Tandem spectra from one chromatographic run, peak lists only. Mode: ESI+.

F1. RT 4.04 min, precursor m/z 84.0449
# Abundant, >30%
84.045
# Less abundant, 10-30%
56.050

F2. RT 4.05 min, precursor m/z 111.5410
# Abundant, >30%
88.005, 89.002, 97.010, 98.008
# Low abundance, <10%
56.965, 57.935, 77.013, 79.000, 79.997, 100.011, 106.015

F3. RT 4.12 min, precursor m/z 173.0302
# Abundant, >30%
99.004, 122.019, 132.004, 150.014
# Less abundant, 10-30%
149.979, 173.030
# Low abundance, <10%
56.965, 71.930, 72.081, 72.938, 78.998, 80.993, 89.940, 90.941, 90.948, 97.008, 104.009, 107.951, 108.951, 125.961, 130.966, 131.968, 145.035, 148.977, 149.941, 149.962

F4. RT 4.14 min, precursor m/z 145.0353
# Abundant, >30%
122.019
# Less abundant, 10-30%
97.008, 121.966
# Low abundance, <10%
60.987, 62.930, 78.998, 99.044, 104.009, 140.030, 145.035

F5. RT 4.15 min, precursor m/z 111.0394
# Abundant, >30%
88.005, 97.010
# Low abundance, <10%
78.999, 100.012, 106.015

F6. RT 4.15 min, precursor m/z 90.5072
# Abundant, >30%
56.966, 72.081
# Low abundance, <10%
79.019

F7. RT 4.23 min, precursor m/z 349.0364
# Abundant, >30%
349.035
# Less abundant, 10-30%
326.042
# Low abundance, <10%
63.898, 79.030, 100.101, 173.058, 308.030, 325.874

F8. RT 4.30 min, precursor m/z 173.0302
# Abundant, >30%
122.019, 132.004, 150.014
# Less abundant, 10-30%
99.004, 149.979, 173.030
# Low abundance, <10%
71.930, 72.938, 78.998, 80.993, 89.940, 90.941, 90.948, 97.008, 104.009, 107.951, 108.951, 125.961, 126.961, 130.967, 131.968, 145.035, 148.977

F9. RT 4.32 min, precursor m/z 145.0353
# Abundant, >30%
122.019
# Less abundant, 10-30%
97.008, 121.966, 145.035
# Low abundance, <10%
60.987, 62.930, 78.998, 99.044, 103.956, 104.009, 140.030

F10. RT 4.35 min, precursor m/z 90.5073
# Abundant, >30%
56.965, 72.081
# Low abundance, <10%
70.066

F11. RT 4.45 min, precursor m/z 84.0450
# Abundant, >30%
84.045
# Less abundant, 10-30%
56.050

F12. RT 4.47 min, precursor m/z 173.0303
# Abundant, >30%
99.004, 122.019, 132.004, 150.014
# Less abundant, 10-30%
130.967, 148.977, 149.979, 173.030
# Low abundance, <10%
71.930, 72.938, 78.998, 80.993, 89.940, 90.904, 90.941, 90.948, 97.008, 104.009, 107.951, 108.951, 125.961, 131.968, 145.035, 149.941, 149.963

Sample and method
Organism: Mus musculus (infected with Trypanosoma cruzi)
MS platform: Q Exactive
Study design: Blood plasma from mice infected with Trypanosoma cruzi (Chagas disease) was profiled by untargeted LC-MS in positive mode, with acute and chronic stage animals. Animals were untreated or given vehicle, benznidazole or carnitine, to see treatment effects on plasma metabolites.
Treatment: carnitine
Extract: methanol (100%)
Material: blood plasma
Latitude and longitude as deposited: 35.19 N, 97.44 W
Health: acute Chagas disease
Method: polar C18, positive mode, Q Exactive
Title: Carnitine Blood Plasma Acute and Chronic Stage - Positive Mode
